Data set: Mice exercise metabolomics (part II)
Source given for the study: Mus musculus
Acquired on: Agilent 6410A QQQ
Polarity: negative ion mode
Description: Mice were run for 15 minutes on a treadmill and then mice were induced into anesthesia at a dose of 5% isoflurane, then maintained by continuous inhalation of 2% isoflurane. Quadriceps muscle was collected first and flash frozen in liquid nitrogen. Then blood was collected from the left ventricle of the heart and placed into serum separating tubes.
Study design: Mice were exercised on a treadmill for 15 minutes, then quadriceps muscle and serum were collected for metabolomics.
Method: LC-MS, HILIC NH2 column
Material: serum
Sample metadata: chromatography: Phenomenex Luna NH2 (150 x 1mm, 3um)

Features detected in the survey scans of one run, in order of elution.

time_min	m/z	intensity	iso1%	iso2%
6.40	330.972	1.0e3	-	-
6.40	594.963	8.6e2	-	-
6.40	313.909	6.9e2	-	-
6.42	388.818	8.1e2	-	-
6.42	494.967	7.5e2	-	-
6.43	59.016	1.6e3	-	-
6.50	160.843	1.0e3	-	-
6.50	334.151	7.0e2	-	-
6.52	250.043	1.0e3	-	-
6.52	234.925	9.9e2	-	-
6.53	209.934	1.3e3	-	-
6.55	177.041	1.0e3	-	-
6.55	241.217	9.8e2	-	-
6.55	284.268	8.9e2	-	-
6.57	332.916	1.0e3	-	-
6.57	271.157	9.3e2	-	-
6.57	494.973	8.0e2	-	-
6.57	244.989	6.9e2	-	-
6.58	316.064	9.2e2	-	-
6.58	144.110	7.5e2	-	-
6.60	129.091	9.1e2	-	-
6.60	235.180	8.8e2	-	-
6.60	347.093	7.0e2	-	-
6.63	356.999	6.9e2	-	-
6.63	331.919	6.8e2	-	-
6.65	227.203	1.7e3	-	-
6.65	135.970	7.6e2	-	-
6.65	234.002	7.4e2	-	-
6.67	330.976	1.3e3	-	-
6.67	331.106	7.6e2	-	-
6.68	209.068	1.0e3	-	-
6.70	234.921	9.0e2	-	-
6.72	209.938	1.0e3	-	-
6.73	144.067	7.6e2	-	-
6.73	326.031	7.2e2	-	-
6.73	354.858	6.8e2	-	-
6.75	280.985	1.1e3	-	-
6.75	329.096	9.2e2	-	-
6.75	162.842	8.9e2	-	-
6.75	394.979	7.3e2	-	-
6.77	250.984	7.5e2	-	-
6.77	288.072	7.0e2	-	-
6.78	271.161	8.7e2	-	-
6.78	235.186	8.3e2	-	-
6.78	344.985	6.8e2	-	-
6.80	339.034	1.2e3	-	-
6.80	365.035	9.1e2	-	-
6.80	135.974	8.1e2	-	-
6.80	444.983	6.8e2	-	-
6.82	430.974	9.3e2	-	-
6.82	275.109	7.1e2	-	-
6.83	314.909	9.4e2	-	-
6.83	262.067	7.1e2	-	-
6.87	314.905	9.4e2	-	-
6.87	344.978	7.5e2	-	-
6.90	417.074	1.5e3	-	-
6.90	230.988	1.3e3	-	-
6.90	330.080	7.1e2	-	-
6.90	435.084	7.1e2	-	-
6.92	444.975	8.9e2	-	-
6.92	316.066	8.6e2	-	-
6.93	199.171	1.2e3	-	-
6.93	211.064	8.4e2	-	-
6.93	198.957	7.6e2	-	-
6.95	248.043	2.2e3	-	-
6.95	257.926	1.2e3	-	-
6.95	286.106	7.2e2	-	-
6.97	177.044	1.1e3	-	-
6.97	173.956	7.0e2	-	-
6.97	334.152	6.9e2	-	-
6.98	271.158	8.7e2	-	-
7.00	208.070	1.8e3	-	-
7.00	230.986	1.3e3	-	-
7.00	241.219	9.9e2	-	-
7.00	234.926	7.8e2	-	-
7.02	263.056	2.0e3	-	-
7.02	265.147	7.7e2	-	-
7.02	444.982	7.2e2	-	-
7.02	334.146	6.8e2	-	-
7.03	336.899	9.9e2	-	-
7.03	331.099	8.9e2	-	-
7.03	329.092	8.4e2	-	-
7.03	185.156	8.4e2	-	-
7.05	177.042	1.2e3	-	-
7.07	144.068	8.1e2	-	-
7.07	262.065	8.0e2	-	-
7.07	1033.989	7.2e2	-	-
7.12	332.919	9.8e2	-	-
7.12	61.990	8.6e2	-	-
7.13	194.990	7.6e2	-	-
7.15	271.087	1.2e3	-	-
7.15	330.083	8.9e2	-	-
7.20	326.029	9.1e2	-	-
7.20	284.271	7.0e2	-	-
7.22	177.045	1.0e3	-	-
7.25	339.032	1.0e3	-	-
7.25	232.998	9.5e2	-	-
7.25	209.069	9.2e2	-	-
7.25	332.914	8.1e2	-	-
7.27	250.982	7.8e2	-	-
